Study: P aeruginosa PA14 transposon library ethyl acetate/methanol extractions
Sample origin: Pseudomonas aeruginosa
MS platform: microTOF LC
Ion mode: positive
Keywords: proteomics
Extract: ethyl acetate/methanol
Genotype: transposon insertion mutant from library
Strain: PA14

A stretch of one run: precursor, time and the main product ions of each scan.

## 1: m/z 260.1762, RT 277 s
MZ: 106.0646 i: 9
MZ: 146.0634 i: 17
MZ: 147.0671 i: 11
MZ: 158.0631 i: 9
MZ: 173.0764 i: 11
MZ: 174.0533 i: 8
MZ: 175.0637 i: 100
MZ: 176.0660 i: 21
MZ: 183.0782 i: 11
MZ: 186.0563 i: 33
MZ: 188.0729 i: 63
MZ: 189.0738 i: 8
MZ: 190.8783 i: 10
MZ: 200.0745 i: 11
MZ: 241.1264 i: 12
MZ: 242.1569 i: 11
MZ: 244.0850 i: 8
MZ: 258.1616 i: 13

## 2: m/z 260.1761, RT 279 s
MZ: 133.0480 i: 11
MZ: 146.0623 i: 22
MZ: 147.0664 i: 32
MZ: 159.0743 i: 11
MZ: 168.0835 i: 6
MZ: 172.0966 i: 11
MZ: 175.0635 i: 100
MZ: 176.0744 i: 19
MZ: 186.0587 i: 28
MZ: 188.0677 i: 23
MZ: 189.0772 i: 11
MZ: 190.0865 i: 9
MZ: 202.0859 i: 8
MZ: 242.1468 i: 9
MZ: 258.1473 i: 17

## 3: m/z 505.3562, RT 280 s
MZ: 69.0700 i: 9
MZ: 83.0922 i: 11
MZ: 95.0901 i: 8
MZ: 107.0910 i: 10
MZ: 109.1055 i: 7
MZ: 135.1219 i: 6
MZ: 153.1282 i: 100
MZ: 154.1304 i: 16
MZ: 171.1344 i: 62
MZ: 179.1409 i: 8
MZ: 258.1640 i: 5
MZ: 291.1605 i: 6
MZ: 362.3524 i: 5
MZ: 373.2438 i: 6

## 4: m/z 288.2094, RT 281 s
MZ: 130.0644 i: 4
MZ: 146.0612 i: 18
MZ: 147.0681 i: 15
MZ: 159.0684 i: 14
MZ: 162.0551 i: 5
MZ: 172.0771 i: 5
MZ: 174.0551 i: 7
MZ: 175.0641 i: 100
MZ: 176.0709 i: 10
MZ: 186.0567 i: 67
MZ: 187.0595 i: 7
MZ: 188.0711 i: 27
MZ: 189.0771 i: 10
MZ: 200.0746 i: 9
MZ: 201.0791 i: 3
MZ: 202.0890 i: 14
MZ: 286.1840 i: 88

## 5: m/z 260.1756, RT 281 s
MZ: 118.0705 i: 8
MZ: 119.0839 i: 8
MZ: 134.0644 i: 9
MZ: 146.0632 i: 43
MZ: 175.0635 i: 100
MZ: 176.0704 i: 13
MZ: 188.0726 i: 22
MZ: 200.1104 i: 9
MZ: 202.0899 i: 6
MZ: 258.1512 i: 14

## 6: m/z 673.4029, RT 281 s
MZ: 162.0789 i: 15
MZ: 168.0071 i: 10
MZ: 168.1145 i: 15
MZ: 169.0484 i: 9
MZ: 211.1307 i: 32
MZ: 242.1864 i: 10
MZ: 269.1340 i: 12
MZ: 295.1876 i: 8
MZ: 305.0591 i: 10
MZ: 315.1052 i: 100
MZ: 316.1122 i: 17
MZ: 317.1103 i: 8
MZ: 333.1115 i: 7
MZ: 357.1777 i: 9
MZ: 381.2639 i: 92
MZ: 382.2748 i: 19
MZ: 409.2032 i: 11
MZ: 411.1784 i: 9
MZ: 447.1937 i: 9
MZ: 468.2200 i: 15
MZ: 503.2545 i: 43
MZ: 504.2533 i: 11
MZ: 527.3156 i: 36
MZ: 528.3309 i: 6
MZ: 628.1461 i: 7

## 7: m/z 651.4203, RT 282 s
MZ: 85.0278 i: 8
MZ: 95.0871 i: 5
MZ: 97.0675 i: 6
MZ: 107.0844 i: 5
MZ: 115.0770 i: 4
MZ: 126.1409 i: 4
MZ: 130.0652 i: 5
MZ: 135.1188 i: 21
MZ: 137.0626 i: 5
MZ: 147.0672 i: 16
MZ: 153.0556 i: 9
MZ: 153.1266 i: 83
MZ: 154.1359 i: 19
MZ: 155.1357 i: 4
MZ: 163.0459 i: 5
MZ: 171.1384 i: 100
MZ: 172.1368 i: 5
MZ: 173.0678 i: 4
MZ: 179.1493 i: 4
MZ: 183.0607 i: 6
MZ: 189.1522 i: 6
MZ: 195.0573 i: 5
MZ: 201.0763 i: 6
MZ: 213.0741 i: 8
MZ: 239.0920 i: 12
MZ: 275.1052 i: 11
MZ: 276.1169 i: 4
MZ: 373.1574 i: 5

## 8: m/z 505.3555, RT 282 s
MZ: 95.0871 i: 6
MZ: 97.0675 i: 12
MZ: 99.0746 i: 7
MZ: 107.0931 i: 7
MZ: 110.0663 i: 6
MZ: 111.1196 i: 10
MZ: 115.0770 i: 12
MZ: 120.0875 i: 6
MZ: 129.1292 i: 6
MZ: 135.1179 i: 21
MZ: 136.1239 i: 7
MZ: 153.1274 i: 100
MZ: 154.1370 i: 12
MZ: 171.1412 i: 29
MZ: 172.1383 i: 6
MZ: 189.1472 i: 5
MZ: 261.1013 i: 5
MZ: 314.1773 i: 5
MZ: 437.1414 i: 5
MZ: 501.2787 i: 6

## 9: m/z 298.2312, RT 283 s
MZ: 145.0534 i: 3
MZ: 158.0615 i: 7
MZ: 159.0699 i: 100
MZ: 160.0735 i: 18
MZ: 172.0772 i: 95
MZ: 173.0826 i: 18
MZ: 174.0872 i: 3
MZ: 183.0705 i: 4
MZ: 184.0785 i: 15
MZ: 185.0842 i: 9
MZ: 186.0918 i: 10
MZ: 196.0775 i: 2
MZ: 198.0937 i: 9
MZ: 199.0992 i: 4
MZ: 200.1084 i: 2
MZ: 210.0938 i: 8
MZ: 211.1028 i: 3
MZ: 212.1072 i: 4
MZ: 224.1053 i: 3
MZ: 228.1366 i: 2
MZ: 296.2007 i: 26

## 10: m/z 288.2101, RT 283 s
MZ: 146.0619 i: 12
MZ: 147.0684 i: 17
MZ: 159.0694 i: 3
MZ: 172.0766 i: 3
MZ: 174.0543 i: 5
MZ: 175.0644 i: 100
MZ: 176.0671 i: 17
MZ: 186.0567 i: 60
MZ: 187.0585 i: 7
MZ: 188.0712 i: 34
MZ: 189.0787 i: 10
MZ: 200.0750 i: 4
MZ: 201.0819 i: 2
MZ: 202.0890 i: 7
MZ: 203.0889 i: 3
MZ: 286.1852 i: 62

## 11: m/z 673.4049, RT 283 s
MZ: 143.0134 i: 7
MZ: 154.1290 i: 7
MZ: 159.0019 i: 5
MZ: 161.1470 i: 6
MZ: 275.1061 i: 7
MZ: 286.1787 i: 7
MZ: 295.1546 i: 11
MZ: 315.1035 i: 80
MZ: 316.1348 i: 7
MZ: 331.9912 i: 8
MZ: 333.1121 i: 9
MZ: 345.6711 i: 7
MZ: 357.1849 i: 6
MZ: 373.1450 i: 8
MZ: 381.2578 i: 100
MZ: 382.2653 i: 25
MZ: 383.2848 i: 5
MZ: 392.1960 i: 6
MZ: 399.1949 i: 13
MZ: 415.2208 i: 7
MZ: 485.2259 i: 7
MZ: 503.2459 i: 31
MZ: 504.2514 i: 7
MZ: 527.3243 i: 26
MZ: 528.3177 i: 13
MZ: 561.3007 i: 6
MZ: 569.4242 i: 9
MZ: 594.4088 i: 8

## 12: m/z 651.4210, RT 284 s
MZ: 71.0518 i: 3
MZ: 83.0515 i: 7
MZ: 85.0243 i: 3
MZ: 87.0838 i: 4
MZ: 97.0611 i: 3
MZ: 111.0447 i: 6
MZ: 111.1182 i: 10
MZ: 123.0814 i: 4
MZ: 129.0567 i: 3
MZ: 135.1191 i: 21
MZ: 147.0586 i: 4
MZ: 153.0576 i: 6
MZ: 153.1287 i: 100
MZ: 154.1324 i: 8
MZ: 171.0695 i: 4
MZ: 171.1392 i: 100
MZ: 172.1404 i: 21
MZ: 189.1481 i: 11
MZ: 201.0712 i: 4
MZ: 209.0810 i: 4
MZ: 213.0723 i: 4
MZ: 214.0690 i: 3
MZ: 239.0909 i: 13
MZ: 240.1120 i: 4
MZ: 257.0991 i: 4
MZ: 275.1092 i: 6
MZ: 288.9999 i: 5
MZ: 293.1293 i: 5
